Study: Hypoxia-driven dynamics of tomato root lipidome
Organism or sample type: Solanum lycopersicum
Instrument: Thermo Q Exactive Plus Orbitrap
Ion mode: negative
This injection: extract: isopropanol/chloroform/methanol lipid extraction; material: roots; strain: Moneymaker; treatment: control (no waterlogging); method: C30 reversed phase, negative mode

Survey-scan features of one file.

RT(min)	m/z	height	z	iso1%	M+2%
38.51	245.8242	9.0e4	-	-	-
38.51	140.8988	8.3e4	-	-	-
38.51	143.8979	8.3e4	-	-	-
38.51	299.7766	8.2e4	-	-	-
38.51	415.8818	8.1e4	-	-	-
38.51	229.8537	7.6e4	-	-	-
38.51	307.9045	7.4e4	-	-	-
38.51	304.8660	7.2e4	-	-	-
38.51	196.8783	6.8e4	-	-	-
38.51	242.8233	6.4e4	-	-	-
38.51	307.8810	6.4e4	-	-	-
38.51	176.8868	6.1e4	-	-	-
38.51	132.8725	6.0e4	-	-	-
38.54	159.8929	3.7e5	-	-	-
38.54	192.8898	2.5e5	-	-	-
38.54	102.9306	2.5e5	-	-	-
38.54	164.8945	2.4e5	-	-	-
38.54	144.9283	1.3e5	-	-	-
38.54	115.9405	1.1e5	-	-	-
38.54	240.8250	1.0e5	-	-	-
38.54	222.0305	9.6e4	-	-	-
38.54	144.9271	9.0e4	-	-	-
38.54	159.8839	8.0e4	-	-	-
38.54	295.0066	6.9e4	-	-	-
38.57	236.0827	2.7e5	-	-	-
38.57	144.9172	1.1e5	-	-	-
38.57	194.8826	8.7e4	-	-	-
38.57	306.9067	8.5e4	-	-	-
38.57	193.8788	6.5e4	-	-	-
38.57	390.8707	6.5e4	-	-	-
38.57	159.0405	6.5e4	-	-	-
38.57	192.8820	6.1e4	-	-	-
38.57	132.9727	6.1e4	-	-	-
38.59	115.9600	2.0e5	-	-	-
38.59	116.9684	1.4e5	-	-	-
38.59	144.9788	1.1e5	-	-	-
38.59	161.8847	8.6e4	-	-	-
38.59	193.0274	7.9e4	-	-	-
38.59	260.9052	6.8e4	-	-	-
38.59	103.9299	6.3e4	-	-	-
38.62	144.0656	2.0e5	-	-	-
38.62	112.9978	1.3e5	-	-	-
38.62	116.0340	1.0e5	-	-	-
38.62	127.0388	9.5e4	-	-	-
38.62	188.1003	8.6e4	-	-	-
38.62	245.8488	8.2e4	-	-	-
38.62	132.9716	6.3e4	-	-	-
38.62	174.0845	6.2e4	-	-	-
38.62	191.8831	6.1e4	-	-	-
38.64	148.9380	2.4e5	-	-	-
38.64	202.8568	1.6e5	-	-	-
38.64	362.8757	1.3e5	-	-	-
38.64	155.8859	6.9e4	-	-	-
38.64	199.8826	6.3e4	-	-	-
38.67	193.9308	1.2e5	-	-	-
38.67	358.8263	8.6e4	1	37	-
38.70	244.8487	3.3e5	-	-	-
38.70	115.9151	1.9e5	-	-	-
38.70	336.9128	7.9e4	-	-	-
38.70	300.7845	6.7e4	-	-	-
38.73	217.8535	3.1e5	-	-	-
38.73	218.8525	7.5e4	-	-	-
38.75	214.8589	1.2e5	-	-	-
38.83	116.8871	8.6e4	-	-	-
38.86	335.9124	2.5e5	-	-	-
38.86	234.8197	7.1e4	-	-	-
38.86	363.9438	6.5e4	-	-	-
38.91	134.9206	2.2e5	-	-	-
38.94	293.8700	7.0e4	-	-	-
38.96	144.9165	1.0e5	-	-	-
39.04	127.0389	1.0e5	-	-	-
39.10	115.9160	1.4e5	-	-	-
39.10	144.8650	9.5e4	-	-	-
39.10	178.9482	6.1e4	-	-	-
39.12	146.9222	5.7e5	-	-	-
39.15	134.9206	2.2e5	-	-	-
39.15	144.9169	1.0e5	-	-	-
39.15	112.9978	7.1e4	-	-	-
39.18	100.9246	4.4e5	-	-	-
39.18	175.9586	7.9e4	-	-	-
39.20	117.9238	2.0e5	-	-	-
39.20	115.9592	1.5e5	-	-	-
39.20	193.9308	1.1e5	-	-	-
39.23	112.9978	6.2e4	-	-	-
39.31	204.8820	6.7e4	-	-	-
39.36	116.8863	7.3e4	-	-	-
39.42	112.9978	1.0e5	-	-	-
39.42	144.9167	9.8e4	-	-	-
39.42	112.9455	7.0e4	-	-	-
39.42	112.9802	7.0e4	-	-	-
39.42	112.9883	6.8e4	-	-	-
39.42	127.0388	6.6e4	-	-	-
39.44	100.9246	5.0e5	-	-	-
39.47	200.8842	6.5e4	-	-	-
39.49	113.0231	1.4e5	-	-	-
39.49	158.8920	7.7e4	-	-	-
39.52	189.9307	1.3e5	-	-	-
39.52	144.8673	6.1e4	-	-	-
39.57	115.9597	1.6e5	-	-	-
39.60	206.8828	1.2e5	-	-	-
39.60	112.9978	6.7e4	-	-	-
39.63	193.9308	1.2e5	-	-	-
39.63	115.0388	1.1e5	-	-	-
39.63	127.0389	9.0e4	-	-	-
39.63	314.8608	6.4e4	-	-	-
39.68	115.8784	1.4e5	-	-	-
39.74	158.8922	7.3e4	-	-	-
39.79	101.9323	6.3e5	-	-	-
39.79	115.9605	1.4e5	-	-	-
39.79	144.9798	9.2e4	-	-	-
39.82	115.8796	1.3e5	-	-	-
39.84	100.9246	4.4e5	-	-	-
39.84	144.9166	1.0e5	-	-	-
39.86	115.9156	1.6e5	-	-	-
39.89	115.9592	1.5e5	-	-	-
39.89	144.9781	9.1e4	-	-	-
39.91	114.9328	5.6e5	-	-	-
39.93	116.8870	6.8e4	-	-	-
39.93	112.9802	6.1e4	-	-	-
39.95	130.9278	3.9e5	-	-	-
39.98	100.9246	4.2e5	-	-	-
39.98	115.9154	1.7e5	-	-	-
39.98	144.9167	1.2e5	-	-	-
39.99	115.8785	1.4e5	-	-	-
39.99	144.8667	8.6e4	-	-	-
40.03	127.0389	7.8e4	-	-	-
40.04	201.1127	1.4e5	-	-	-
40.04	188.1003	8.0e4	-	-	-
40.04	112.9802	6.5e4	-	-	-
40.07	112.9977	6.9e4	-	-	-
40.12	101.9324	6.2e5	-	-	-
40.12	148.9380	2.0e5	-	-	-
40.12	117.9238	1.8e5	-	-	-
40.17	100.9246	4.4e5	-	-	-
40.25	115.9153	1.5e5	-	-	-
40.43	130.9278	3.4e5	-	-	-
40.43	158.8922	7.1e4	-	-	-
40.46	114.9328	6.1e5	-	-	-
40.46	100.9246	4.6e5	-	-	-
40.46	115.9601	1.6e5	-	-	-
40.46	115.9154	1.5e5	-	-	-
40.49	144.9785	1.0e5	-	-	-
40.57	115.9156	1.5e5	-	-	-
40.63	146.9221	6.2e5	-	-	-
40.63	112.9978	6.1e4	-	-	-
40.65	101.9324	6.6e5	-	-	-
40.71	137.8906	6.2e4	-	-	-
40.73	100.9246	4.8e5	-	-	-
40.76	146.9221	6.0e5	-	-	-
40.78	114.9328	5.9e5	-	-	-
40.87	113.0231	1.5e5	-	-	-
